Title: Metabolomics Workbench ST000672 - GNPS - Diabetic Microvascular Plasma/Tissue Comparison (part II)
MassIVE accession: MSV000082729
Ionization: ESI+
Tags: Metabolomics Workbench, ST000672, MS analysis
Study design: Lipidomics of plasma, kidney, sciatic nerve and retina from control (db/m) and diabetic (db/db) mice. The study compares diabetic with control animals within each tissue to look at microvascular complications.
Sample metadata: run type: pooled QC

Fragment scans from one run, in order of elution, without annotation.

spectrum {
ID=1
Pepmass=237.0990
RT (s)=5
m/z,intensità
98.972,1.00
88.109,0.46
154.971,0.40
159.025,0.36
158.981,0.36
219.013,0.14
151.921,0.12
99.008,0.10
159.062,0.08
56.963,0.07
111.041,0.07
195.944,0.04
}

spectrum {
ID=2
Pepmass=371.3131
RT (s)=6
m/z,intensità
59.063,1.00
129.057,0.29
88.114,0.27
371.315,0.26
354.204,0.21
284.167,0.18
250.887,0.17
284.234,0.14
147.059,0.13
88.120,0.05
102.126,0.05
180.932,0.04
111.047,0.03
}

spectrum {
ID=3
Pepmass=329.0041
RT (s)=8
m/z,intensità
329.007,1.00
98.985,0.88
252.997,0.50
174.992,0.49
250.998,0.21
176.991,0.18
183.064,0.12
162.928,0.10
269.118,0.08
80.973,0.07
107.971,0.07
312.153,0.06
255.118,0.06
88.116,0.05
312.200,0.05
253.146,0.05
286.070,0.04
270.138,0.04
100.110,0.04
59.066,0.04
314.077,0.03
292.874,0.03
}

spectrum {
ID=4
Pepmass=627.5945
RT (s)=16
m/z,intensità
133.080,1.00
177.104,0.84
89.057,0.53
221.128,0.42
625.769,0.25
625.872,0.24
73.026,0.20
124.075,0.18
199.116,0.18
265.152,0.17
309.177,0.16
87.041,0.16
624.162,0.16
146.088,0.15
353.207,0.15
155.092,0.14
243.140,0.14
102.063,0.12
625.961,0.12
397.227,0.10
415.240,0.10
459.254,0.09
547.312,0.09
190.111,0.09
131.063,0.08
529.301,0.08
117.086,0.08
168.099,0.08
}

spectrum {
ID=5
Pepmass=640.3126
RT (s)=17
m/z,intensità
133.086,1.00
177.113,0.90
89.061,0.60
640.316,0.50
221.140,0.46
265.167,0.24
638.676,0.21
124.081,0.20
199.125,0.19
155.098,0.19
243.154,0.17
73.031,0.16
638.766,0.16
309.189,0.15
146.094,0.14
353.218,0.13
102.069,0.12
459.283,0.12
87.046,0.11
131.070,0.11
168.109,0.10
80.057,0.10
547.314,0.09
295.693,0.09
503.318,0.09
117.093,0.08
638.585,0.08
637.128,0.08
}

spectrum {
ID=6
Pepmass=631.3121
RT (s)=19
m/z,intensità
631.312,1.00
217.106,0.61
433.204,0.50
155.070,0.39
173.082,0.34
389.186,0.19
477.229,0.15
345.154,0.13
261.135,0.13
111.045,0.10
613.797,0.09
614.273,0.08
208.102,0.08
527.757,0.07
539.266,0.07
622.795,0.06
549.766,0.06
605.267,0.06
371.165,0.05
133.085,0.05
561.276,0.05
569.215,0.04
376.113,0.04
434.213,0.04
174.090,0.04
623.303,0.04
595.193,0.04
605.290,0.04
}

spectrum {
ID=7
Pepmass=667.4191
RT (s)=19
m/z,intensità
649.301,1.00
667.421,0.93
155.070,0.72
433.204,0.67
217.107,0.56
133.085,0.49
650.336,0.38
173.080,0.38
177.109,0.29
632.266,0.25
389.185,0.22
261.133,0.20
659.308,0.19
433.226,0.19
605.266,0.18
649.791,0.17
521.243,0.17
124.080,0.15
650.262,0.14
665.817,0.13
658.813,0.13
208.101,0.13
89.063,0.12
573.269,0.12
146.094,0.11
309.129,0.11
390.158,0.10
380.164,0.10
}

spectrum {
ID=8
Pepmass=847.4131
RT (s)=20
m/z,intensità
847.409,1.00
433.205,0.15
217.106,0.11
649.305,0.10
389.182,0.08
155.069,0.07
477.231,0.06
173.080,0.05
605.276,0.04
830.372,0.03
261.129,0.03
830.434,0.03
821.387,0.03
345.151,0.03
812.311,0.03
650.319,0.03
693.334,0.03
657.835,0.03
640.303,0.02
812.382,0.02
561.268,0.02
693.306,0.02
309.123,0.02
618.286,0.02
434.207,0.02
371.171,0.02
208.099,0.02
733.326,0.02
}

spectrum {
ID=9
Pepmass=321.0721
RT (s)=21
m/z,intensità
321.072,1.00
277.083,0.39
243.098,0.21
230.085,0.11
136.022,0.10
202.065,0.06
262.981,0.06
262.930,0.06
162.037,0.06
239.127,0.05
231.094,0.05
174.037,0.04
238.882,0.04
229.074,0.04
238.949,0.04
234.041,0.03
200.051,0.03
176.052,0.03
277.142,0.03
98.921,0.02
201.048,0.02
96.923,0.02
175.043,0.02
125.032,0.02
260.930,0.02
157.085,0.02
192.084,0.02
186.037,0.02
}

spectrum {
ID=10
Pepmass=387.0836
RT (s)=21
m/z,intensità
387.084,1.00
139.020,0.14
193.101,0.06
350.050,0.06
178.078,0.04
167.017,0.04
206.981,0.04
305.056,0.04
286.089,0.03
103.054,0.02
155.016,0.02
369.090,0.02
107.052,0.02
306.102,0.02
166.030,0.02
183.012,0.01
222.997,0.01
187.026,0.01
244.961,0.01
255.110,0.01
327.078,0.01
138.011,0.01
182.031,0.01
212.032,0.01
352.211,0.01
305.123,0.01
289.085,0.01
140.934,0.01
}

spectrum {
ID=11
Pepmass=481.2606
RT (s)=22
m/z,intensità
136.940,1.00
316.922,0.84
300.946,0.83
218.943,0.81
481.262,0.32
234.918,0.18
383.147,0.14
382.954,0.12
399.081,0.11
284.969,0.09
317.091,0.09
383.178,0.07
399.047,0.07
202.972,0.06
398.937,0.05
315.096,0.05
382.939,0.05
331.072,0.05
248.935,0.05
398.920,0.04
236.908,0.04
235.004,0.04
421.171,0.04
317.030,0.04
421.049,0.03
317.063,0.03
301.115,0.03
399.185,0.03
}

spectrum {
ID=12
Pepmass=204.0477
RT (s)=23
m/z,intensità
187.014,1.00
104.059,0.53
103.051,0.15
78.045,0.11
77.037,0.05
167.010,0.03
}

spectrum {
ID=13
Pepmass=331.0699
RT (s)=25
m/z,intensità
331.071,1.00
270.948,0.06
248.937,0.06
249.025,0.04
174.039,0.02
249.095,0.02
287.082,0.02
232.994,0.02
166.949,0.01
166.959,0.01
314.167,0.01
98.986,0.01
296.239,0.01
233.073,0.01
206.088,0.01
249.084,0.01
136.941,0.01
92.059,0.01
233.033,0.01
271.131,0.01
}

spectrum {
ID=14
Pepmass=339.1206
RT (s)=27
m/z,intensità
339.125,1.00
209.058,0.18
252.148,0.06
153.030,0.05
279.087,0.05
278.954,0.05
321.229,0.04
279.116,0.04
112.896,0.03
98.981,0.03
219.016,0.03
321.205,0.02
102.130,0.02
281.135,0.02
279.040,0.02
281.146,0.01
281.205,0.01
279.161,0.01
123.082,0.01
265.086,0.01
256.966,0.01
97.062,0.01
166.033,0.01
114.963,0.01
307.138,0.01
59.060,0.01
218.927,0.01
181.082,0.01
}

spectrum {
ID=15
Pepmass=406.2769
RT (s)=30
m/z,intensità
333.192,1.00
389.180,0.20
259.119,0.19
315.182,0.17
249.136,0.04
155.069,0.03
389.249,0.02
}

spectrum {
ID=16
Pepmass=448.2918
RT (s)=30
m/z,intensità
431.216,1.00
297.133,0.35
133.065,0.21
88.113,0.19
219.173,0.09
279.124,0.07
403.173,0.06
100.115,0.06
333.194,0.06
430.179,0.06
330.152,0.05
413.246,0.05
281.168,0.05
248.073,0.05
119.084,0.04
195.134,0.04
204.047,0.04
217.096,0.03
97.064,0.03
395.233,0.03
123.081,0.03
189.128,0.03
304.137,0.03
217.111,0.03
431.125,0.03
267.119,0.03
414.235,0.03
102.128,0.03
}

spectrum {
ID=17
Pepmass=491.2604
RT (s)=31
m/z,intensità
491.258,1.00
116.144,0.12
376.259,0.05
474.293,0.05
220.182,0.05
219.175,0.04
59.062,0.04
369.060,0.04
473.228,0.04
431.055,0.03
392.267,0.03
431.254,0.03
414.274,0.02
489.667,0.02
292.206,0.02
474.156,0.02
102.124,0.02
249.149,0.02
59.070,0.01
474.244,0.01
473.280,0.01
429.024,0.01
387.113,0.01
379.180,0.01
431.215,0.01
392.249,0.01
59.065,0.01
473.362,0.01
}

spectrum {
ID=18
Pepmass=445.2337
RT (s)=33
m/z,intensità
445.236,1.00
59.064,0.17
325.107,0.06
385.167,0.02
410.228,0.02
427.257,0.02
265.082,0.02
428.224,0.02
401.201,0.01
385.099,0.01
98.982,0.01
385.037,0.01
88.113,0.01
325.127,0.01
}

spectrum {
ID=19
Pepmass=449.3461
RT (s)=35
m/z,intensità
449.347,1.00
376.258,0.15
74.099,0.13
133.066,0.03
432.209,0.02
406.159,0.02
280.123,0.02
447.834,0.02
134.069,0.01
432.286,0.01
88.115,0.01
431.249,0.01
431.305,0.01
364.146,0.01
313.190,0.01
297.145,0.01
293.178,0.01
432.270,0.01
297.128,0.01
298.130,0.01
191.119,0.01
413.227,0.01
100.111,0.01
389.210,0.01
59.074,0.01
}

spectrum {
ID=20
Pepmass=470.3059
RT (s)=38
m/z,intensità
470.311,1.00
88.114,0.49
410.240,0.42
435.252,0.37
100.112,0.16
312.122,0.13
59.063,0.11
55.058,0.08
410.215,0.07
352.250,0.07
180.064,0.05
}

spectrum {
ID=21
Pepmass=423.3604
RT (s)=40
m/z,intensità
378.266,1.00
406.258,0.29
406.332,0.27
388.321,0.26
371.294,0.19
377.273,0.14
322.191,0.10
59.064,0.10
304.200,0.10
389.323,0.09
388.252,0.09
377.253,0.09
123.080,0.09
363.153,0.08
339.173,0.07
405.330,0.07
406.230,0.06
405.292,0.06
376.255,0.06
370.254,0.06
363.188,0.06
214.993,0.06
207.097,0.06
265.119,0.05
207.089,0.05
363.079,0.05
340.150,0.04
304.176,0.04
}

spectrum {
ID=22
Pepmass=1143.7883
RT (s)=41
m/z,intensità
393.287,1.00
376.256,0.89
1143.771,0.48
751.484,0.34
768.516,0.28
768.567,0.19
1112.622,0.18
768.536,0.16
751.533,0.15
376.279,0.10
1112.954,0.05
}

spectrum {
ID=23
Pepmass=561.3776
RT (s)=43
m/z,intensità
561.375,1.00
552.862,0.16
544.357,0.11
233.213,0.04
133.088,0.04
496.802,0.03
243.158,0.03
353.224,0.02
89.059,0.02
501.194,0.02
488.304,0.02
165.091,0.02
501.115,0.02
184.075,0.02
175.103,0.02
233.188,0.02
277.214,0.02
121.061,0.01
177.114,0.01
327.196,0.01
552.894,0.01
88.114,0.01
}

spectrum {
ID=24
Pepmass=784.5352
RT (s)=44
m/z,intensità
376.259,1.00
393.285,0.68
392.254,0.47
599.485,0.13
767.532,0.12
740.810,0.10
767.382,0.08
767.491,0.07
438.281,0.06
374.250,0.05
409.264,0.05
184.077,0.05
308.200,0.04
337.188,0.04
443.248,0.04
414.232,0.03
414.248,0.03
}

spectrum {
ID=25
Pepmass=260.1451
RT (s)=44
m/z,intensità
260.148,1.00
98.977,0.48
174.036,0.35
140.002,0.13
159.032,0.12
158.997,0.12
175.045,0.05
200.060,0.05
200.022,0.04
188.055,0.04
173.031,0.02
176.053,0.02
225.221,0.01
204.103,0.01
207.217,0.01
157.054,0.01
149.028,0.01
219.094,0.01
}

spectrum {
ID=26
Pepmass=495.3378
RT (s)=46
m/z,intensità
434.890,1.00
486.825,0.78
437.370,0.54
102.129,0.31
324.923,0.29
430.763,0.22
59.065,0.19
233.194,0.17
103.132,0.14
322.918,0.12
453.867,0.12
165.096,0.11
133.086,0.11
435.150,0.11
214.960,0.11
133.095,0.10
478.322,0.09
147.084,0.09
435.191,0.09
89.067,0.09
331.141,0.09
121.065,0.08
331.127,0.08
487.317,0.08
123.040,0.07
486.851,0.06
210.950,0.06
277.207,0.06
}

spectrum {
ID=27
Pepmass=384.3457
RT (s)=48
m/z,intensità
88.114,1.00
227.129,0.17
367.267,0.17
100.114,0.14
331.258,0.12
367.165,0.11
102.131,0.09
349.280,0.08
367.289,0.08
349.261,0.07
177.120,0.06
255.117,0.06
59.062,0.06
349.227,0.05
348.280,0.05
173.140,0.05
288.932,0.05
148.078,0.04
227.175,0.04
123.079,0.04
121.065,0.04
119.093,0.04
95.090,0.04
165.089,0.04
367.185,0.04
139.076,0.03
132.144,0.03
73.030,0.03
}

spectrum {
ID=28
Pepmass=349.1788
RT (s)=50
m/z,intensità
349.174,1.00
277.121,0.64
314.230,0.24
213.088,0.20
286.901,0.16
119.089,0.14
249.125,0.12
321.185,0.10
200.086,0.08
128.065,0.08
77.041,0.06
291.133,0.06
105.035,0.05
275.183,0.04
120.091,0.04
105.063,0.04
79.065,0.04
165.099,0.03
304.271,0.02
199.067,0.02
153.056,0.02
}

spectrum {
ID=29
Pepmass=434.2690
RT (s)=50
m/z,intensità
434.273,1.00
88.114,0.56
102.130,0.13
98.984,0.12
417.236,0.09
417.268,0.04
88.076,0.03
59.067,0.02
59.062,0.02
211.952,0.02
}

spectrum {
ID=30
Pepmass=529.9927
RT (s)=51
m/z,intensità
100.113,1.00
102.130,0.27
513.224,0.19
55.056,0.09
83.087,0.04
}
